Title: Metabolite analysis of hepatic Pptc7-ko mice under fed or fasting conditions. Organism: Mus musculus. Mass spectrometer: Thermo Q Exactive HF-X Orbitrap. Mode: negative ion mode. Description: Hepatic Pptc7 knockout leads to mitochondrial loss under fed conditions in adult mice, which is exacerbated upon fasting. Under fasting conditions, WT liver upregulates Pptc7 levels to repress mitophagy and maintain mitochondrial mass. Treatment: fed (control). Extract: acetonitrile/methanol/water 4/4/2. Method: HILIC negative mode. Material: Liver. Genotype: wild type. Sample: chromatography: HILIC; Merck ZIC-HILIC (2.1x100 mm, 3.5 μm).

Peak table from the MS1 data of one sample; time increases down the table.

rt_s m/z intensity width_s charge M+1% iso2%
3 134.0463 1.8e6 30 - - -
3 116.0244 1.2e6 7 - - -
3 135.9700 1.9e6 4 - - -
3 156.9977 1.5e6 30 - - -
3 159.9645 6.8e5 29 - - -
5 94.9796 2.8e6 31 - - -
7 235.9532 2.6e6 30 - - -
8 124.0006 2.8e6 29 - - -
8 116.0244 1.3e6 4 - - -
8 135.9701 2.0e6 17 - - -
8 116.9715 7.8e5 26 - - -
10 140.9077 6.6e5 9 - - -
11 93.0084 1.3e6 11 - - -
11 244.8969 1.3e6 29 - - -
11 136.9903 1.0e6 20 - - -
11 231.9431 7.1e5 26 - - -
12 91.0291 8.2e5 6 - - -
13 374.8942 4.1e6 30 1 21 -
13 223.0196 2.9e6 29 - - -
13 142.0194 2.5e6 30 - - -
13 156.0004 2.2e6 30 - - -
13 93.0084 1.3e6 18 - - -
13 315.9268 1.1e6 30 - - -
13 316.9236 7.2e5 30 - - -
13 116.0244 1.3e6 4 1 9 -
13 119.9460 1.1e6 20 - - -
17 91.0291 7.7e5 2 - - -
18 116.0244 1.4e6 14 - - -
20 305.0229 1.8e6 26 - - -
20 156.0042 1.0e6 30 - - -
20 294.9420 8.1e5 26 - - -
20 365.2669 6.5e5 28 - - -
20 376.8904 5.7e5 28 - - -
22 370.2021 7.8e5 2 - - -
22 301.1113 5.0e5 3 - - -
23 244.9079 1.2e6 5 - - -
23 246.9050 1.1e6 3 - - -
23 545.0471 5.1e5 2 - - -
24 317.1392 7.5e5 2 - - -
24 481.0346 6.7e5 3 - - -
24 141.1231 5.2e5 4 - - -
24 285.1164 2.1e6 2 1 14 -
24 417.0224 7.1e5 2 - - -
24 293.1430 5.2e5 4 - - -
25 379.2159 3.2e6 2 - - -
25 421.2265 2.0e6 2 - - -
25 353.0098 7.6e5 2 - - -
25 335.2261 3.0e6 2 - - -
25 221.0850 2.6e6 2 - - -
25 220.0831 2.5e6 3 - - -
25 349.2415 2.0e6 2 - - -
25 344.0488 1.4e6 2 - - -
25 555.2854 1.0e6 2 - - -
25 423.0543 8.0e5 2 - - -
26 307.1947 2.9e6 2 - - -
26 229.0537 2.4e6 2 - - -
26 404.0697 1.6e6 3 - - -
26 278.0666 1.2e6 7 - - -
26 240.0512 8.8e5 7 - - -
26 551.3058 6.8e5 3 - - -
26 288.9974 5.6e5 3 - - -
26 547.3077 4.6e6 3 1 45 -
26 350.1251 3.7e6 2 - - -
26 493.3357 3.5e6 2 1 40 -
26 477.2651 2.3e6 4 1 29 -
26 204.0879 2.2e6 2 - - -
26 85.0033 1.9e6 31 - - -
26 550.2818 1.9e6 2 - - -
26 365.0334 8.9e5 4 - - -
26 91.0291 8.9e5 13 - - -
26 231.0329 5.5e5 3 - - -
26 277.0207 5.5e5 4 - - -
27 347.1508 3.5e6 2 - - -
27 460.3106 2.5e6 2 - - -
27 172.1335 2.1e6 2 - - -
27 461.2730 1.6e6 2 - - -
27 388.0927 1.4e6 3 - - -
27 378.1221 5.1e5 2 - - -
27 307.1581 1.7e6 3 - - -
27 197.0198 1.0e6 3 - - -
27 478.2477 8.9e5 4 - - -
27 483.3152 8.5e5 3 - - -
27 423.2420 4.9e5 2 - - -
28 521.2656 3.8e6 3 1 37 -
28 279.1269 3.2e6 2 - - -
28 698.2867 2.7e6 2 - - -
28 553.3204 2.2e6 2 - - -
28 241.0561 2.1e6 4 - - -
28 447.1338 2.0e6 3 - - -
28 509.3301 1.7e6 3 - - -
28 149.0087 1.6e6 3 - - -
28 495.3146 1.4e6 4 - - -
28 504.2753 1.1e6 2 - - -
28 225.0247 1.0e6 4 - - -
28 507.3144 7.7e5 3 - - -
28 276.9427 6.5e5 30 - - -
28 208.0723 4.9e5 4 - - -
28 443.2467 4.3e6 2 - - -
28 195.0690 4.2e6 2 - - -
28 446.2581 4.1e6 4 1 18 -
